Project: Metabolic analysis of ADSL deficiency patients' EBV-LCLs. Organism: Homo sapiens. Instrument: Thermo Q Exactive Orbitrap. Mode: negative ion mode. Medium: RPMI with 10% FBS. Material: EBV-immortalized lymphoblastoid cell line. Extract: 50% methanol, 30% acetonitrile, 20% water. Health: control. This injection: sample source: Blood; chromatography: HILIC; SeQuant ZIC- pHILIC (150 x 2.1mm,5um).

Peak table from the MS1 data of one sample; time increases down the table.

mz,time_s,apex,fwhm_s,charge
107.934,982,2.6e5,244,-
114.056,983,4.2e5,15,-
94.993,985,5.2e5,5,-
78.959,986,1.8e5,10,-
125.900,986,1.1e5,11,-
144.975,987,7.5e5,6,-
80.917,990,3.0e5,18,-
123.946,990,2.3e5,5,-
134.895,990,1.2e5,6,-
219.186,991,7.1e4,18,-
146.966,992,4.1e5,109,-
125.900,992,1.1e5,6,-
101.024,995,3.7e5,11,-
78.959,995,1.8e5,17,-
134.047,996,3.3e5,17,1
125.900,997,1.1e5,22,-
105.936,999,5.2e5,18,-
95.980,1000,3.3e5,100,-
78.919,1001,2.8e5,24,-
138.020,1002,7.2e5,51,-
219.164,1002,8.4e4,15,-
98.025,1005,3.6e5,24,-
125.900,1005,1.2e5,22,-
194.869,1006,7.7e4,206,-
105.936,1008,5.3e5,8,-
128.035,1008,2.7e5,81,-
107.934,1008,2.6e5,52,-
142.051,1008,2.1e5,8,-
114.056,1009,4.0e5,32,-
134.047,1009,3.9e5,11,-
219.186,1010,8.2e4,19,-
78.959,1011,1.5e5,25,-
94.993,1013,5.9e5,23,-
219.186,1013,6.9e4,12,-
156.943,1014,5.0e5,181,-
73.030,1015,4.0e5,11,-
134.895,1015,7.5e4,8,-
101.024,1016,4.0e5,33,-
98.967,1016,2.3e5,327,-
134.047,1018,3.5e5,160,-
